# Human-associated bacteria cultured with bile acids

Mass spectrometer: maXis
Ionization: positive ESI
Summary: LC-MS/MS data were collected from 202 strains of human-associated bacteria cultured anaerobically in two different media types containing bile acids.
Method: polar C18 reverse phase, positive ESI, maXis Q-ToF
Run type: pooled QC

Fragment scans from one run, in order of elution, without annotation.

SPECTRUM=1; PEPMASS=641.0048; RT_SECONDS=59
mz	Abund
602.026	1.00
603.033	0.21
479.919	0.20
574.916	0.20
622.032	0.20
306.998	0.19
272.114	0.18
599.128	0.13
602.134	0.13
597.745	0.12
399.084	0.11
475.296	0.11
553.672	0.11
499.995	0.10
529.800	0.10

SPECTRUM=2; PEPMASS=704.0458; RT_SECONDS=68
mz	Abund
644.009	1.00
601.998	0.28
622.032	0.21
695.934	0.14
646.036	0.13
439.820	0.13
522.749	0.13
362.867	0.12
645.006	0.11
273.148	0.10
312.055	0.10
603.009	0.10
503.753	0.10
546.802	0.10
578.766	0.09
666.968	0.09
436.962	0.09
472.752	0.09
582.024	0.08
445.084	0.08
684.107	0.08
623.028	0.08
608.704	0.08
657.065	0.08
566.971	0.07
644.345	0.07
408.814	0.06
583.044	0.06
685.970	0.06
455.990	0.06
509.920	0.05

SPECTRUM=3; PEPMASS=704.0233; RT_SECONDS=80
mz	Abund
644.009	1.00
83.064	0.15
560.792	0.13
582.013	0.12
400.933	0.12
471.885	0.11
498.999	0.11
516.710	0.11
496.775	0.11
645.032	0.11
84.958	0.11
603.024	0.11
566.868	0.10
549.439	0.10
373.977	0.09
537.337	0.09
697.988	0.09
424.436	0.08
612.602	0.08
622.025	0.08
466.937	0.08
645.259	0.08
407.771	0.08
485.834	0.08
479.013	0.07
578.616	0.07
393.960	0.07
643.711	0.07
461.361	0.06
641.422	0.05
632.431	0.05
637.145	0.05
287.030	0.05

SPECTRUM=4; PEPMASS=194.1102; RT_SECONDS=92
mz	Abund
135.045	1.00
107.048	0.20
98.059	0.12
162.079	0.09
120.910	0.09
177.057	0.08
136.049	0.08
112.008	0.07
170.986	0.07
77.035	0.07
108.052	0.07
119.948	0.07
149.078	0.07
128.983	0.06
154.937	0.04

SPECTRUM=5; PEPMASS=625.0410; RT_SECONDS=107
mz	Abund
622.029	1.00
623.032	0.19
540.007	0.12
477.989	0.05
558.019	0.05
455.987	0.03
475.994	0.03
393.971	0.02
541.011	0.02
413.978	0.02
415.976	0.01
331.954	0.01

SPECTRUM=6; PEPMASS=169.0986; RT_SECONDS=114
mz	Abund
84.959	1.00
78.995	0.12
84.033	0.10
116.968	0.08
143.994	0.08
80.945	0.06
147.025	0.06
97.007	0.06
92.899	0.06
100.950	0.06
124.074	0.06
157.090	0.05
85.962	0.05
126.083	0.05
80.967	0.05
88.982	0.05

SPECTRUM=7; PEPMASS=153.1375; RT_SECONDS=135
mz	Abund
153.139	1.00
136.112	0.10
96.081	0.09
100.077	0.08
140.949	0.08
109.030	0.07
112.919	0.06
123.021	0.06
132.977	0.06
88.951	0.04
125.106	0.04
134.834	0.04

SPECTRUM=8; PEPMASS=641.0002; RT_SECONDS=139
mz	Abund
602.018	1.00
641.007	0.17
523.302	0.13
338.004	0.12
476.269	0.12
493.734	0.12
143.083	0.11
81.032	0.10
244.911	0.10
524.156	0.10
423.957	0.09
540.975	0.09
419.009	0.09
326.957	0.09
397.125	0.09
489.704	0.09
467.144	0.08
548.664	0.08
427.126	0.08
582.042	0.08
414.105	0.08
556.804	0.08
623.023	0.08
622.031	0.07
450.712	0.07
491.205	0.07
506.665	0.07
582.004	0.07
603.215	0.07
637.105	0.07
379.911	0.07
476.002	0.06
602.741	0.06
558.654	0.06
636.270	0.05

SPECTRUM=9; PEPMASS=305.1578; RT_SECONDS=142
mz	Abund
305.158	1.00
183.030	0.17
190.048	0.15
95.051	0.14
218.871	0.14
195.070	0.13
206.919	0.11
217.948	0.11
240.918	0.10
157.987	0.10
247.096	0.10
193.859	0.10
144.995	0.10
285.096	0.10
181.000	0.09
246.125	0.09
232.998	0.09
196.896	0.09
292.925	0.07
243.175	0.06
131.923	0.05
137.042	0.05

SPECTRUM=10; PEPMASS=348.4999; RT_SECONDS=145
mz	Abund
213.164	1.00
280.986	0.96
198.991	0.77
135.026	0.73
121.101	0.69
313.385	0.68
283.101	0.66
246.157	0.61
162.061	0.59
303.083	0.56
113.030	0.55
186.964	0.55
288.860	0.54
136.932	0.51
286.826	0.49
284.971	0.44
289.838	0.42
308.880	0.42
206.078	0.41
224.818	0.41
244.980	0.41
186.826	0.39
305.930	0.38
265.990	0.37

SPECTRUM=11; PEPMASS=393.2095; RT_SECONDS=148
mz	Abund
393.211	1.00
186.971	0.16
190.901	0.15
298.769	0.14
94.066	0.14
320.990	0.14
266.982	0.13
236.948	0.13
339.003	0.13
267.949	0.12
113.078	0.12
249.049	0.12
324.035	0.12
208.037	0.11
191.052	0.11
290.979	0.11
327.951	0.11
328.182	0.11
84.959	0.11
316.793	0.10
194.905	0.10
231.067	0.10
336.145	0.10
250.915	0.09
330.177	0.09
154.939	0.09
188.923	0.09
257.031	0.09
189.050	0.09
350.966	0.08
174.990	0.08
244.929	0.08
309.210	0.08
146.994	0.08
308.799	0.08
307.137	0.08

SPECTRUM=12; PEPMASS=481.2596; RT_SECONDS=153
mz	Abund
481.264	1.00
329.318	0.18
464.881	0.14
284.077	0.13
223.156	0.12
317.911	0.11
337.915	0.11
346.913	0.11
425.998	0.11
278.940	0.10
380.692	0.10
315.873	0.10
173.018	0.10
257.088	0.10
328.919	0.10
311.010	0.09
375.937	0.09
148.900	0.09
405.745	0.09
463.193	0.09
398.284	0.09
157.062	0.09
319.872	0.09
235.859	0.08
406.877	0.08
200.899	0.08
350.846	0.08
381.047	0.08
225.864	0.07
221.205	0.06
475.236	0.05

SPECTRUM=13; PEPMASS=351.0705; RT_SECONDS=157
mz	Abund
205.085	1.00
173.096	0.54
351.067	0.39
206.088	0.17
197.022	0.14
138.021	0.12
174.104	0.12
233.063	0.12
227.980	0.11
222.948	0.10
245.942	0.10
264.890	0.10
224.066	0.09
305.939	0.09
326.987	0.09
122.990	0.09
179.046	0.09
184.960	0.09
269.941	0.09
100.968	0.09
283.948	0.09
118.070	0.08
212.876	0.08
289.944	0.08
292.101	0.08
156.010	0.08
226.090	0.08
228.121	0.08
312.994	0.07
264.920	0.07
287.952	0.07
97.991	0.07
221.973	0.07
255.951	0.07
265.081	0.07
247.927	0.06

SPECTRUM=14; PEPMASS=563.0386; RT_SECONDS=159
mz	Abund
293.013	1.00
156.012	0.25
363.009	0.19
271.034	0.18
294.016	0.17
279.092	0.17
345.002	0.15
108.043	0.11
308.980	0.09
326.990	0.08
295.014	0.07
311.027	0.06
157.016	0.06
204.042	0.05
364.010	0.03
116.027	0.03
327.992	0.02
273.021	0.02
295.120	0.02
280.093	0.02
253.999	0.02
290.016	0.02
310.978	0.02
186.035	0.02
365.007	0.02
328.991	0.02
312.021	0.01
346.010	0.01
503.961	0.01
272.032	0.01
283.119	0.01
293.230	0.01
124.085	0.01
366.999	0.01
276.031	0.01
296.156	0.01

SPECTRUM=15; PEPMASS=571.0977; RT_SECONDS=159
mz	Abund
301.073	1.00
302.078	0.19
293.015	0.13
303.072	0.04
226.025	0.03
279.092	0.03
294.017	0.02
295.015	0.02
319.089	0.02
204.047	0.01
363.009	0.01
311.027	0.01
569.317	0.01
280.093	0.01
208.017	0.01

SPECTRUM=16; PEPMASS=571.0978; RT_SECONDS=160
mz	Abund
301.073	1.00
293.014	0.18
302.076	0.16
279.092	0.08
303.072	0.05
226.027	0.03
204.043	0.03
363.013	0.02
295.008	0.02
345.001	0.02
156.013	0.02
294.016	0.02
146.070	0.01
124.087	0.01
308.981	0.01
326.989	0.01
319.085	0.01
311.028	0.01

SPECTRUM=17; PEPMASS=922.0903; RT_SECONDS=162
mz	Abund
301.073	1.00
303.069	0.14
546.984	0.12
302.071	0.09
226.027	0.07
768.214	0.07
824.925	0.07
669.458	0.06
491.952	0.06
314.996	0.06
324.066	0.06
509.372	0.06
122.062	0.05
300.997	0.05
388.999	0.05
789.811	0.05
82.944	0.05
667.519	0.05
729.052	0.05
484.910	0.05
489.849	0.05
584.927	0.05
378.014	0.04
863.904	0.04
693.955	0.04
702.852	0.04
740.956	0.04
304.151	0.04
606.987	0.04
623.026	0.04
613.896	0.04
661.160	0.04
679.957	0.04
237.108	0.04
251.145	0.04
364.023	0.04

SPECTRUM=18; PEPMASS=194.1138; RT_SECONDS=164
mz	Abund
135.044	1.00
107.050	0.38
190.965	0.14
81.054	0.10
136.052	0.09
194.116	0.08
170.912	0.08
137.048	0.07
167.062	0.06
101.079	0.06
133.968	0.06
154.943	0.06
120.994	0.06
97.990	0.05
98.984	0.05
184.929	0.05
80.943	0.05
90.902	0.05
108.051	0.05
129.021	0.05
113.962	0.04
117.994	0.04
163.040	0.04

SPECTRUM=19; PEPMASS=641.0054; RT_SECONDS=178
mz	Abund
602.023	1.00
622.031	0.30
489.818	0.17
221.081	0.16
433.351	0.16
439.031	0.15
453.120	0.14
454.860	0.14
465.333	0.14
518.030	0.13
539.996	0.13
454.376	0.13
200.950	0.12
154.087	0.12
295.020	0.12
449.709	0.12
569.801	0.12
491.841	0.11
368.768	0.11
444.838	0.11
488.953	0.11
494.858	0.11
429.341	0.10
478.900	0.10
480.776	0.10
457.774	0.10
572.548	0.10
447.913	0.10
455.987	0.10
435.040	0.10
354.802	0.09
568.842	0.09
574.132	0.09
605.007	0.09
529.624	0.09
558.015	0.09

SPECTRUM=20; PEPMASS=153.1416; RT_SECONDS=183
mz	Abund
111.093	1.00
96.079	0.82
82.066	0.81
139.887	0.55
102.947	0.49
90.902	0.45
128.087	0.45
99.985	0.42
115.941	0.42
149.931	0.30
151.084	0.29
136.930	0.27

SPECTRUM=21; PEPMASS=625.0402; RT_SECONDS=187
mz	Abund
622.029	1.00
623.032	0.17
540.006	0.12
477.990	0.05
558.017	0.04
393.969	0.04
455.988	0.03
475.993	0.02
415.974	0.02
541.010	0.02
331.954	0.02
413.975	0.01
478.997	0.01
351.963	0.01

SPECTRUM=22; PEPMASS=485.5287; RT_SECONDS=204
mz	Abund
385.047	1.00
349.026	0.73
367.039	0.43
311.092	0.32
386.050	0.29
368.042	0.18
245.103	0.17
173.079	0.16
330.046	0.14
389.038	0.13
130.037	0.12
403.084	0.11
125.996	0.11
421.999	0.11
274.939	0.11
388.036	0.11
355.944	0.10
324.016	0.10
333.061	0.10
485.525	0.10
403.019	0.10
299.998	0.09
384.927	0.09
447.063	0.09
289.865	0.09
362.955	0.08
387.044	0.08
156.009	0.08
393.980	0.08
433.977	0.08
162.971	0.08
369.029	0.08
156.074	0.07
268.949	0.07
480.517	0.07
293.135	0.07

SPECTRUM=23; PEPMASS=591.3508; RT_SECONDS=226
mz	Abund
278.191	1.00
279.195	0.28
233.134	0.16
105.069	0.04
117.072	0.04
191.083	0.04
91.055	0.04
234.137	0.03
280.204	0.02
84.079	0.01

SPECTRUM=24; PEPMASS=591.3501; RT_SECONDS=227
mz	Abund
278.190	1.00
279.194	0.22
233.133	0.16
234.136	0.06
117.068	0.05
105.068	0.04
91.054	0.03
280.199	0.02
192.086	0.02
92.055	0.02
218.111	0.02
191.086	0.01
251.023	0.01
84.081	0.01
179.094	0.01
309.054	0.01
462.891	0.01

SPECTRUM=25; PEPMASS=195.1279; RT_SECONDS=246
mz	Abund
135.044	1.00
107.049	0.60
161.075	0.14
98.060	0.14
136.045	0.11
145.907	0.10
150.062	0.09
114.949	0.09
104.961	0.08
84.960	0.08
108.052	0.08
150.895	0.08
188.923	0.08
79.053	0.07
133.949	0.07
141.142	0.06
155.969	0.06
91.055	0.06
77.037	0.06
187.919	0.05

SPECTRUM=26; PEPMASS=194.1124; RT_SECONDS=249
mz	Abund
135.045	1.00
107.048	0.42
136.048	0.27
84.959	0.13
188.929	0.12
131.005	0.11
167.992	0.11
100.021	0.07
166.021	0.07
168.907	0.07
138.960	0.07
91.053	0.06
103.010	0.06
136.932	0.06
168.924	0.06
96.995	0.06
120.087	0.06
163.112	0.06
98.999	0.05
132.925	0.05
140.951	0.05

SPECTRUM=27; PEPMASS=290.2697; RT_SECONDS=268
mz	Abund
242.250	1.00
88.078	0.47
84.959	0.21
282.826	0.14
131.008	0.12
192.970	0.12
247.909	0.12
171.121	0.12
113.967	0.12
201.108	0.12
214.227	0.12
122.035	0.11
115.959	0.10
168.904	0.10
224.884	0.10
227.022	0.10
243.256	0.10
188.822	0.09
175.144	0.09
271.078	0.08
112.995	0.08
272.256	0.08
209.889	0.08
116.994	0.07
160.990	0.07
166.865	0.07
194.888	0.07
172.990	0.06
185.023	0.06
98.973	0.06
152.890	0.06

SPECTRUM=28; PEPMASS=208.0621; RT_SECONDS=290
mz	Abund
84.960	1.00
120.966	0.55
188.063	0.52
149.061	0.46
134.010	0.44
97.966	0.35
202.891	0.35
112.979	0.32
163.000	0.32
132.885	0.28
86.095	0.25

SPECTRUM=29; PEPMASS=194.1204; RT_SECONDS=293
mz	Abund
135.044	1.00
107.048	0.52
194.120	0.10
136.051	0.10
174.908	0.07
119.015	0.06
95.052	0.05
92.901	0.05
131.091	0.05
107.088	0.05
165.048	0.05
186.933	0.05
112.001	0.04
105.042	0.04
113.963	0.04
115.053	0.04
136.929	0.04
121.052	0.03
135.010	0.03
91.964	0.03
151.898	0.03
165.115	0.03

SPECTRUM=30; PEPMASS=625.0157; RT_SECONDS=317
mz	Abund
622.029	1.00
623.033	0.17
540.007	0.12
477.990	0.05
558.015	0.04
455.987	0.03
475.994	0.03
393.972	0.03
413.979	0.02
415.972	0.02
541.008	0.02
478.986	0.01

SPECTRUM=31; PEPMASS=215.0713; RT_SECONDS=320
mz	Abund
149.940	1.00
84.960	0.86
176.936	0.80
103.015	0.78
131.931	0.66
90.903	0.56
177.896	0.50
171.945	0.49
125.982	0.44
165.082	0.44
192.945	0.44
196.901	0.40
158.926	0.38
132.910	0.36
172.957	0.36
187.126	0.36
192.996	0.35
156.891	0.34
154.067	0.33
79.051	0.32
171.055	0.29
203.043	0.27
132.889	0.24
197.085	0.22
171.974	0.21

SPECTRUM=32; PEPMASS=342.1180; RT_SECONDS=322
mz	Abund
268.097	1.00
342.117	0.19
269.100	0.13
314.088	0.12
328.101	0.11
333.112	0.08
319.100	0.06
313.127	0.04
334.091	0.03
316.083	0.03
212.106	0.03
298.073	0.02
286.110	0.02
329.099	0.02
301.101	0.02
288.032	0.02
270.101	0.02
330.041	0.02
337.917	0.02
280.071	0.02
327.080	0.01
258.087	0.01
329.032	0.01
268.038	0.01
334.120	0.01
112.991	0.01
204.940	0.01
184.110	0.01
241.116	0.01
313.072	0.01
340.108	0.01

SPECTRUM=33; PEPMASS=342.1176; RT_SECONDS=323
mz	Abund
268.098	1.00
269.099	0.20
342.117	0.15
328.102	0.10
333.114	0.07
319.098	0.06
314.087	0.05
212.106	0.04
286.109	0.04
340.134	0.04
327.080	0.03
270.100	0.03
334.096	0.02
184.109	0.02
316.083	0.02
287.110	0.02
305.084	0.01
326.046	0.01
242.119	0.01
240.099	0.01

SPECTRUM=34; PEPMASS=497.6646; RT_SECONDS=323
mz	Abund
341.099	1.00
268.097	0.78
370.073	0.25
342.101	0.24
386.069	0.23
327.084	0.13
269.100	0.13
343.097	0.12
286.107	0.09
371.076	0.07
340.100	0.05
328.083	0.05
388.074	0.05
387.070	0.05
414.094	0.03
342.039	0.03
329.077	0.02
287.110	0.02
368.086	0.02
384.076	0.02
374.074	0.02
358.043	0.02
336.119	0.02
348.047	0.01
326.085	0.01
313.133	0.01
360.033	0.01
389.068	0.01
350.029	0.01
270.110	0.01
344.091	0.01
390.057	0.01
329.030	0.01
374.019	0.01

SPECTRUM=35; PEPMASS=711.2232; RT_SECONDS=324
mz	Abund
416.103	1.00
398.092	0.76
417.106	0.21
399.095	0.16
336.122	0.13
337.126	0.05
388.071	0.03
418.108	0.03
400.095	0.03
334.097	0.03
342.116	0.02
434.118	0.02
420.093	0.02
316.091	0.01
402.081	0.01
370.061	0.01

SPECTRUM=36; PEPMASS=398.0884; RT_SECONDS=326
mz	Abund
334.097	1.00
316.084	0.85
398.090	0.71
298.077	0.62
280.063	0.49
268.098	0.34
258.080	0.34
336.126	0.27
388.070	0.22
276.087	0.18
328.081	0.17
299.078	0.13
115.960	0.13
294.102	0.13
337.117	0.12
370.062	0.11
310.081	0.10
342.064	0.10
162.974	0.09
329.080	0.08
274.080	0.08
241.067	0.08
256.059	0.08
360.071	0.08
317.099	0.07
346.094	0.07
221.907	0.06
301.074	0.06
281.070	0.06
344.065	0.06
149.985	0.06
225.854	0.06
378.088	0.06
281.960	0.06
260.934	0.06
300.090	0.06

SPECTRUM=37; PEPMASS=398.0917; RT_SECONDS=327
mz	Abund
334.099	1.00
398.094	0.50
298.074	0.49
336.119	0.40
316.086	0.39
280.067	0.34
240.067	0.24
276.094	0.23
258.084	0.23
268.096	0.23
388.072	0.19
294.103	0.17
115.959	0.15
370.076	0.14
310.075	0.13
335.099	0.12
295.103	0.12
328.082	0.12
259.086	0.12
346.093	0.10
269.101	0.09
342.073	0.08
320.081	0.08
133.973	0.08
347.100	0.08
98.984	0.07
226.914	0.07
352.093	0.07
248.900	0.06
320.989	0.06
134.981	0.06
317.099	0.06
314.130	0.06
334.299	0.06
324.095	0.06
356.189	0.06

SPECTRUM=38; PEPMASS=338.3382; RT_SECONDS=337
mz	Abund
336.121	1.00
293.971	0.08
317.201	0.06
308.092	0.06
258.889	0.05
172.964	0.05
166.994	0.05
250.130	0.05
299.854	0.05
238.020	0.05
206.035	0.04
286.875	0.04
118.969	0.04
274.910	0.04
310.081	0.04
331.214	0.03
136.922	0.03
299.082	0.03
323.172	0.03
186.872	0.03
308.329	0.03
123.114	0.03
200.025	0.03
221.857	0.03
303.875	0.03
248.858	0.03
288.863	0.03
320.833	0.03
313.202	0.03
274.027	0.02
286.137	0.02
206.991	0.02
305.325	0.02
307.337	0.02
308.980	0.02
208.917	0.02

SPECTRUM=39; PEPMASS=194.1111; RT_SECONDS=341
mz	Abund
135.044	1.00
107.048	0.66
108.053	0.25
79.055	0.09
80.994	0.09
131.974	0.06
165.045	0.06
145.900	0.05
90.947	0.05
180.920	0.05
118.919	0.05
136.967	0.05
84.958	0.05
137.053	0.05
133.060	0.03

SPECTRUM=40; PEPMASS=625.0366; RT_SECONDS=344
mz	Abund
622.029	1.00
623.032	0.17
540.005	0.12
477.987	0.06
558.020	0.05
393.970	0.03
475.994	0.03
455.986	0.02
541.008	0.02
331.954	0.02
351.960	0.01
415.972	0.01
413.975	0.01
